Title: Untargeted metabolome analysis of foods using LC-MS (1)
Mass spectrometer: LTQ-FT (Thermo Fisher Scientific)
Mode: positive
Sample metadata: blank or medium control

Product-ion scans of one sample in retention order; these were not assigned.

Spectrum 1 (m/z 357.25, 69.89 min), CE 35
m/z (Th):
341.21 247.37 165.27 249.20 350.46 316.61 265.62 327.44 256.98 209.28 245.22 313.18 255.06
Int.:
100 20 8 8 7 6 6 6 5 5 5 4 4

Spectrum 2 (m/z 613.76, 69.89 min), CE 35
m/z (Th):
555.62 473.39 345.67
Int.:
100 41 34

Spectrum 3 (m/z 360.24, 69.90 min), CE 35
m/z (Th):
343.27 342.27 207.01 221.28 249.11 325.10 193.29 292.24 257.15 215.40 255.44 319.14 297.12 275.23 231.24 270.21 288.64 301.35 122.86 265.43 280.86 328.96 135.20 289.30 209.40 271.35 324.11 244.49 251.24
Int.:
100 100 53 40 34 31 30 27 27 25 24 22 20 19 18 17 17 16 15 14 14 14 13 13 11 10 10 10 10

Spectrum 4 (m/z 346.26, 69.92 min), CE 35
m/z (Th):
328.28 286.34 162.91 161.04 225.02 213.20 288.28 154.95 217.34 171.10 310.91 253.15 304.85 149.02 329.06 235.17
Int.:
100 35 32 21 20 20 18 17 15 13 13 11 10 8 8 5

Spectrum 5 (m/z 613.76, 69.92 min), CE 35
m/z (Th):
596.38 395.04 577.80 595.04 553.33 465.04 550.29 192.89 383.20 567.09 572.84
Int.:
100 48 19 15 13 13 13 11 9 8 7

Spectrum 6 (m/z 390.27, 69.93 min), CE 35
m/z (Th):
341.35 355.12 372.26 373.16 381.14 358.85 335.03 223.23 350.51 367.00 348.78 329.33 175.32 359.63 217.18 326.85 201.22 300.94 312.89 322.76 182.96
Int.:
100 94 41 41 17 14 14 6 6 5 5 5 4 4 4 4 4 4 4 3 3

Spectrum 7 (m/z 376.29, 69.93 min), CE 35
m/z (Th):
359.20 358.38 341.35 345.26 265.46 327.24 335.13 347.58 359.91 340.63 357.46 255.10 300.84 135.09 287.04 313.25 249.22 305.25 175.14 233.06 319.92 221.53 122.97 311.26 155.23 161.21 179.00 165.09 283.19 243.31 251.16 330.02 189.16 361.22 193.04 212.98
Int.:
100 79 47 27 25 23 22 19 18 15 15 14 11 11 11 11 9 8 8 7 7 7 7 7 7 6 6 6 6 6 5 5 5 5 5 5

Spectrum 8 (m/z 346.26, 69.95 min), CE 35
m/z (Th):
328.76 311.03 314.91 275.29 241.11 296.97 286.49 303.30 239.25 190.98 267.24 197.01 293.24 279.41 302.48 329.36 148.87 163.06 305.05 187.03 175.15 199.03 128.90 253.14 271.29 255.15 250.48 261.20 193.26 153.01 109.21 213.22 169.18 156.79 147.07
Int.:
100 65 38 36 32 32 31 27 26 24 21 20 20 20 18 16 15 15 15 15 13 13 13 10 9 7 5 5 5 5 4 4 3 3 3

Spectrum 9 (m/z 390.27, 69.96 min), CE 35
m/z (Th):
341.33 355.28 372.95 354.42 359.30 372.13 299.39 260.25 349.23 163.19 291.26 293.12 296.51 347.28 286.53 215.12
Int.:
100 59 43 17 14 12 7 6 5 4 4 4 3 3 3 3

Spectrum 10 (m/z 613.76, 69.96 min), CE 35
m/z (Th):
595.56 534.39 466.28 455.28 279.23 471.06 177.04
Int.:
100 82 63 56 45 29 18

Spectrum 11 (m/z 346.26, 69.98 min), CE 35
m/z (Th):
293.22 162.22 313.48 297.25 329.08 287.07 311.08
Int.:
100 55 46 46 37 31 24

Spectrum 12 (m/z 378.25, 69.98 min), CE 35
m/z (Th):
361.27 360.23 289.00 178.99 132.97 342.29 329.04 140.85 343.00 306.16 201.28 336.81 209.00 169.07 255.19 239.53 197.28 347.13 272.85 228.42 216.87 189.32 115.02 224.96
Int.:
100 90 56 49 42 27 25 24 24 23 20 17 15 15 13 12 11 10 10 8 8 7 5 4

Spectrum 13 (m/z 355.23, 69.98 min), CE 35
m/z (Th):
337.28 313.84 326.93 330.95 203.40 319.23 261.21 149.04
Int.:
100 47 7 4 4 4 4 4

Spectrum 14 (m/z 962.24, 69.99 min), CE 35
m/z (Th):
889.78 563.17 701.69
Int.:
100 45 40

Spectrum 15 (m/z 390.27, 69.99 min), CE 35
m/z (Th):
341.31 355.07 373.18 372.22 323.11 358.92 285.41 353.03 337.40
Int.:
100 34 18 12 11 7 5 4 4

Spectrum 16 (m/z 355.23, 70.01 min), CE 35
m/z (Th):
337.25 313.82 160.89 327.16 243.20 221.03
Int.:
100 16 7 6 4 3

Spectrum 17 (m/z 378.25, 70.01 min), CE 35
m/z (Th):
291.34 361.22 343.12 360.19 350.19 210.53 108.99 325.22 122.92 270.66 289.17 212.98 318.67 289.94 181.18 139.40 362.07 169.13 151.23 220.04 359.13 328.65 145.78 268.36 250.44 136.53 231.08 222.22 133.17 195.10 130.89
Int.:
100 67 61 61 48 40 36 33 29 28 23 23 21 20 19 17 17 16 15 15 15 14 13 13 12 12 12 10 10 10 9

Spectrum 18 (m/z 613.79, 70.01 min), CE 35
m/z (Th):
531.19 423.21 203.27 473.26
Int.:
100 24 14 9

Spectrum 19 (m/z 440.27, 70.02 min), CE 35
m/z (Th):
422.13 395.81 281.17 346.23 405.10 404.39 181.18 421.28
Int.:
100 95 43 31 25 16 13 10

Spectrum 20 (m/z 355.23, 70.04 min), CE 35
m/z (Th):
337.31 313.95 319.17 243.38 309.04 169.08 327.52 335.44
Int.:
100 26 7 5 5 4 4 3

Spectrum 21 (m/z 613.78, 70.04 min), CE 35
m/z (Th):
351.40 536.22 194.77 510.15 409.52 476.94 210.32 585.35 381.22 594.98
Int.:
100 89 79 72 72 55 55 39 36 29

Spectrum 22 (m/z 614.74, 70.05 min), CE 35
m/z (Th):
596.38 597.21 277.02 550.45 371.42 554.58 568.01 537.04 578.04 555.46 403.05 568.79 402.31 398.25 604.91 502.46 441.89 323.65
Int.:
100 81 31 29 28 26 22 21 20 18 10 10 8 8 7 7 6 5

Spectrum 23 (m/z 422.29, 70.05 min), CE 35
m/z (Th):
337.37 386.90 404.94 283.20 351.34 355.42 265.05 183.24 405.58 319.32 285.32 404.25 278.94 273.17 158.88 362.52 359.28 400.10 359.99 180.88 299.44 227.22 171.07 133.14 297.37 384.69 392.72 229.17 311.31 177.24 370.84 238.09 271.26 364.40 251.22 254.58
Int.:
100 83 50 50 30 27 27 22 21 20 20 18 18 16 15 14 14 12 12 12 11 11 10 9 8 7 7 7 7 6 5 5 5 5 5 5

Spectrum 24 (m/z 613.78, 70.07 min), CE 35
m/z (Th):
596.09 376.79 357.67 342.61 595.09 534.46 581.15 276.08
Int.:
100 98 45 40 30 29 27 25

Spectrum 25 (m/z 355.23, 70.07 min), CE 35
m/z (Th):
339.29 316.03 321.36 295.35 322.60 311.12 231.55 183.31 123.36 225.52 211.16 325.48
Int.:
100 7 6 5 5 4 4 4 4 3 3 3

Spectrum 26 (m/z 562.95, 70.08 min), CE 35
m/z (Th):
544.94 545.55 562.77 514.38 553.89 442.89
Int.:
100 66 55 37 36 17

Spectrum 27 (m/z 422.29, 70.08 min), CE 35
m/z (Th):
337.15 311.45 404.47 265.34 405.36 279.35 319.42 369.36 373.30 261.34 391.07 297.43 339.42 364.33 135.05 181.11 209.01 269.24 255.19 386.91 357.08 302.04 379.47 227.29 245.04 146.94 285.38 377.14 267.32 249.11 183.19 299.40 325.16 310.51 246.86 243.00
Int.:
100 94 92 67 45 37 37 37 36 33 32 28 26 24 23 20 19 19 19 17 17 16 14 13 13 13 13 12 12 12 11 11 10 10 10 10

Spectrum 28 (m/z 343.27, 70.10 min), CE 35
m/z (Th):
325.34 211.27
Int.:
100 4

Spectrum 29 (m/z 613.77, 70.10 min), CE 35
m/z (Th):
595.55 552.22 568.33 548.60 457.68 367.19
Int.:
100 50 39 31 24 13

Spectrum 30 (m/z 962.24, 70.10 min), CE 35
m/z (Th):
897.70
Int.:
100

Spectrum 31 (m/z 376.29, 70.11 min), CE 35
m/z (Th):
359.06 341.10 211.13 358.14 134.94 314.03 335.01 169.06 194.92 177.03 354.70 261.35 183.17 265.95 175.02
Int.:
100 78 64 28 26 21 19 17 14 13 10 10 8 7 6

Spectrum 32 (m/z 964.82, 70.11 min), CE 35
m/z (Th):
862.93 841.73
Int.:
100 18

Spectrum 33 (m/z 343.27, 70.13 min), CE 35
m/z (Th):
325.25 307.59 240.26 294.30
Int.:
100 6 3 3

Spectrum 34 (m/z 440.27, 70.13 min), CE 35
m/z (Th):
422.25 399.02 335.41 295.04 381.42 195.13 375.52 353.51 207.95 186.86 150.75 265.43 159.74 384.39
Int.:
100 49 43 38 31 26 24 23 22 13 13 12 10 9

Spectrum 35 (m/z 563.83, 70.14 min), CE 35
m/z (Th):
197.04 522.36 392.20 255.16 545.07 447.17 312.74 282.59 310.78 528.45
Int.:
100 75 74 64 29 22 19 18 18 15

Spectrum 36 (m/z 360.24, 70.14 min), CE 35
m/z (Th):
342.15 342.98 324.63 316.60 155.21 275.37 307.42 251.43 165.05 213.06 289.40 314.98 318.23 153.00 211.27 177.07 149.14 239.45 247.16 249.40 348.98 252.59 141.03 241.13 311.26 344.48 237.42 169.11 297.03 265.01 284.76 221.27 133.09 222.93 187.14 233.07
Int.:
100 64 39 23 22 22 20 17 15 14 13 11 10 10 9 8 8 8 8 8 7 6 6 6 6 6 6 6 5 5 4 4 4 4 4 3

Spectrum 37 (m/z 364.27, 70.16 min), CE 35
m/z (Th):
346.14 277.31 347.19 328.87 337.23 333.49 298.09 157.08 275.08 125.15 175.21 223.22 161.38 320.08 115.75 201.17 171.13
Int.:
100 64 62 59 45 36 34 31 27 27 23 22 13 13 12 9 9

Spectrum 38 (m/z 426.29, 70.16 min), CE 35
m/z (Th):
408.93 407.93 417.25 380.32 381.49 409.63 417.97 351.33 252.29 363.19 373.29 395.48 223.54 147.16 394.85 372.68 329.26 385.36 273.52 251.44 299.28 350.43 384.01 305.16 281.40 193.11 143.40 357.90 216.60 341.14 171.21 181.03 325.84 370.38 294.98 169.01
Int.:
100 84 43 40 35 34 32 23 22 22 21 19 18 16 16 16 16 16 15 14 13 12 12 12 11 10 9 9 8 7 7 7 6 6 5 5

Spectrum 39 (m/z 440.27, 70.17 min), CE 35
m/z (Th):
422.10 235.22 319.43 394.97 346.90 422.76 209.39 255.28 171.10 370.10 399.21 412.35 376.44 386.62 404.90 335.23 394.17 162.86 385.45 253.13
Int.:
100 16 14 14 14 11 10 10 10 8 8 7 7 7 6 6 5 5 5 4

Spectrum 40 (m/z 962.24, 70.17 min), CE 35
m/z (Th):
679.07 880.24 747.64 944.31 767.78 925.94
Int.:
100 82 65 51 44 23
